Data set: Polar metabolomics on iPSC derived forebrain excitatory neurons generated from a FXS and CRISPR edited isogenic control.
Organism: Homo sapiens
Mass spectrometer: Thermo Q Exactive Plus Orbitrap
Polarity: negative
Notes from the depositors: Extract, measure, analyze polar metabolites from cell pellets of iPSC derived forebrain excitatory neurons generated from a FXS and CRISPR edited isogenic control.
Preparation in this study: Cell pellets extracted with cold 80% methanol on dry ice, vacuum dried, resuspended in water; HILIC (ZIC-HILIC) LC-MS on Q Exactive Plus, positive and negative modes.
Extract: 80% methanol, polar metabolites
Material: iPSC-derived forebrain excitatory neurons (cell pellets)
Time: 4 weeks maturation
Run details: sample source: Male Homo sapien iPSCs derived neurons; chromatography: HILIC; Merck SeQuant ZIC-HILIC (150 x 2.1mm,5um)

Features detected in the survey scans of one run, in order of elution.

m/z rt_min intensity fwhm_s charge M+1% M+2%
110.071 5.82 1.9e5 10 - - -
164.046 5.82 1.7e5 63 - - -
236.973 5.82 1.7e5 5 - - -
185.111 5.82 9.6e4 312 - - -
84.019 5.82 7.0e4 11 - - -
189.089 5.82 5.9e4 11 - - -
513.147 5.82 5.8e4 17 - - -
192.077 5.82 5.7e4 6 - - -
151.039 5.82 5.4e4 13 - - -
215.068 5.82 5.2e4 9 - - -
170.072 5.82 5.1e4 11 - - -
175.098 5.82 4.7e4 6 - - -
178.073 5.82 4.1e4 10 - - -
234.100 5.82 4.1e4 14 - - -
276.101 5.82 3.4e4 4 - - -
106.980 5.84 2.5e5 10 - - -
94.003 5.84 2.5e5 17 - - -
117.020 5.84 2.3e5 11 - - -
228.089 5.84 1.7e5 21 - - -
164.082 5.84 1.7e5 62 - - -
107.037 5.84 1.6e5 7 - - -
137.046 5.84 1.1e5 9 - - -
128.071 5.84 1.0e5 37 - - -
104.024 5.84 9.5e4 20 - - -
132.039 5.84 8.5e4 20 - - -
94.040 5.84 8.2e4 30 - - -
215.057 5.84 5.8e4 11 - - -
154.086 5.84 5.6e4 108 - - -
254.105 5.84 5.5e4 11 - - -
239.068 5.84 5.0e4 16 - - -
242.068 5.84 4.7e4 9 - - -
149.071 5.84 4.7e4 9 - - -
151.070 5.84 4.6e4 6 - - -
227.068 5.84 4.6e4 16 - - -
160.087 5.84 4.4e4 6 - - -
84.044 5.84 4.4e4 6 - - -
182.963 5.87 8.8e4 187 - - -
190.062 5.87 7.8e4 16 - - -
212.057 5.87 6.8e4 55 - - -
243.088 5.87 4.1e4 21 - - -
140.985 5.89 1.4e5 14 - - -
130.050 5.89 9.9e4 20 - - -
757.253 5.89 7.6e4 16 - - -
108.044 5.89 6.7e4 48 - - -
158.081 5.89 6.5e4 43 - - -
193.065 5.89 4.4e4 6 - - -
280.095 5.89 4.1e4 19 - - -
228.205 5.89 4.0e4 19 - - -
249.150 5.89 3.5e4 9 - - -
256.084 5.89 3.3e4 15 - - -
735.271 5.91 7.1e4 6 - - -
244.120 5.91 4.2e4 17 - - -
149.082 5.91 3.9e4 19 - - -
221.067 5.91 3.1e4 9 - - -
383.056 5.92 3.3e4 19 - - -
117.020 5.94 1.6e5 10 - - -
130.134 5.94 7.3e4 11 - - -
126.904 5.94 4.7e4 13 - - -
337.017 5.94 4.5e4 13 - - -
103.039 5.94 3.2e4 10 - - -
335.069 5.94 8.0e4 14 - - -
429.119 5.96 1.1e5 11 - - -
147.055 5.96 6.7e4 49 - - -
231.100 5.96 5.2e4 7 - - -
121.059 5.96 4.9e4 7 - - -
419.043 5.96 3.7e4 10 - - -
654.197 5.97 1.4e5 9 1 30 8
516.224 5.97 6.0e4 13 1 22 -
270.111 5.97 3.5e4 7 - - -
519.155 5.97 3.5e4 11 - - -
296.127 5.97 3.2e4 35 - - -
437.171 5.99 3.5e4 25 - - -
217.084 5.99 3.3e4 6 - - -
115.014 6.01 1.0e5 21 - - -
126.019 6.01 9.8e4 17 - - -
84.019 6.01 6.9e4 6 - - -
123.030 6.01 6.7e4 9 - - -
157.086 6.01 5.6e4 114 - - -
100.003 6.01 5.6e4 10 - - -
123.067 6.01 5.2e4 16 - - -
153.066 6.01 4.3e4 14 - - -
168.041 6.01 4.2e4 17 - - -
124.039 6.01 4.0e4 12 - - -
141.030 6.01 4.0e4 16 - - -
254.015 6.01 4.0e4 26 - - -
256.095 6.01 3.8e4 7 - - -
192.066 6.01 3.7e4 14 - - -
137.054 6.01 3.5e4 9 - - -
151.070 6.01 3.2e4 9 - - -
489.035 6.01 6.8e4 7 1 28 -
485.146 6.01 3.9e4 12 1 20 -
463.164 6.03 2.1e5 8 1 26 -
448.180 6.03 1.8e5 35 - - -
187.072 6.03 9.8e4 29 - - -
116.049 6.03 9.5e4 17 - - -
144.029 6.03 9.4e4 14 - - -
194.056 6.03 4.2e4 7 - - -
133.991 6.03 3.8e4 7 - - -
223.039 6.03 3.5e4 26 - - -
225.064 6.06 2.6e5 14 1 12 -
429.155 6.06 8.6e4 9 1 21 -
676.179 6.06 4.8e4 13 1 25 -
142.065 6.06 3.8e4 11 - - -
186.055 6.06 3.3e4 7 - - -
115.058 6.06 3.0e4 10 - - -
94.037 6.08 5.2e4 32 - - -
155.082 6.08 3.7e4 13 - - -
406.127 6.09 4.5e4 12 1 15 31
331.029 6.09 3.5e4 14 - - -
117.020 6.11 1.7e5 6 - - -
144.045 6.11 1.1e5 25 - - -
267.066 6.11 9.3e4 30 1 7 -
265.057 6.11 9.1e4 12 1 7 -
84.044 6.11 7.3e4 20 - - -
126.030 6.11 6.0e4 16 - - -
121.059 6.11 5.2e4 6 - - -
203.067 6.11 5.2e4 10 - - -
197.057 6.11 4.4e4 6 - - -
130.082 6.11 4.3e4 12 - - -
164.057 6.11 4.3e4 22 - - -
139.014 6.11 3.7e4 13 - - -
127.014 6.11 3.5e4 9 - - -
107.060 6.11 3.5e4 7 - - -
190.081 6.11 3.4e4 14 - - -
207.545 6.13 1.7e5 19 - - -
124.990 6.13 1.5e5 14 - - -
158.060 6.13 8.7e4 23 - - -
414.171 6.13 5.6e4 11 - - -
199.098 6.13 4.6e4 16 - - -
104.034 6.13 4.4e4 16 - - -
208.062 6.13 3.2e4 10 - - -
231.023 6.15 8.9e4 12 - - -
215.023 6.15 5.3e4 14 - - -
124.970 6.15 3.5e4 6 - - -
220.101 6.15 3.1e4 6 - - -
147.048 6.18 1.2e5 17 - - -
174.055 6.18 4.3e4 20 - - -
93.045 6.23 1.4e5 17 - - -
438.080 6.23 1.2e5 19 - - -
189.041 6.23 6.8e4 36 - - -
149.071 6.23 3.6e4 7 - - -
151.039 6.23 3.5e4 16 - - -
112.050 6.25 6.0e4 91 - - -
102.018 6.25 5.8e4 25 - - -
182.056 6.25 5.6e4 28 - - -
460.062 6.25 5.3e4 16 - - -
113.023 6.25 4.1e4 30 - - -
158.126 6.25 3.8e4 13 - - -
134.054 6.25 3.6e4 9 - - -
185.154 6.27 3.3e4 19 - - -
117.020 6.30 1.3e5 7 - - -
205.092 6.30 7.1e4 30 - - -
77.968 6.30 3.1e4 13 - - -
80.010 6.32 3.7e4 20 - - -
116.927 6.35 1.7e5 84 - - -
262.908 6.35 3.3e4 13 - - -
145.061 6.37 1.1e5 17 - - -
155.045 6.37 9.2e4 28 - - -
194.905 6.37 8.2e4 53 - - -
215.068 6.37 6.0e4 30 - - -
199.037 6.37 5.7e4 19 - - -
115.003 6.37 5.1e4 58 - - -
240.871 6.37 4.5e4 46 - - -
195.067 6.40 5.4e4 41 - - -
243.062 6.40 4.7e4 17 - - -
176.065 6.40 3.7e4 9 - - -
174.954 6.40 3.6e4 12 - - -
119.975 6.40 3.4e4 7 - - -
162.959 6.42 1.7e5 40 - - -
122.966 6.42 6.7e4 36 - - -
222.915 6.42 4.4e4 10 - - -
180.957 6.42 4.4e4 17 - - -
188.939 6.44 4.4e4 33 - - -
140.977 6.44 4.4e4 13 - - -
111.008 6.44 4.2e4 9 - - -
268.925 6.44 3.7e4 17 - - -
122.024 6.47 6.4e4 183 - - -
168.049 6.47 6.1e4 53 - - -
334.897 6.47 3.2e4 16 - - -
124.006 6.47 3.1e4 6 - - -
228.932 6.47 1.1e5 33 - - -
181.051 6.49 5.9e4 7 - - -
156.942 6.49 5.4e4 30 - - -
136.014 6.49 4.6e4 49 - - -
170.072 6.49 4.6e4 32 - - -
217.084 6.49 4.2e4 10 - - -
123.066 6.49 4.1e4 33 - - -
152.082 6.49 3.4e4 7 - - -
117.020 6.52 2.1e5 4 - - -
240.089 6.52 9.2e4 9 - - -
197.083 6.52 8.0e4 61 - - -
121.059 6.52 7.1e4 23 - - -
141.020 6.52 6.5e4 12 - - -
165.041 6.52 6.4e4 62 - - -
153.030 6.52 6.2e4 61 - - -
123.030 6.52 6.1e4 33 - - -
197.058 6.52 5.8e4 27 - - -
215.104 6.52 5.8e4 7 - - -
207.088 6.52 5.4e4 29 - - -
149.082 6.52 5.3e4 25 - - -
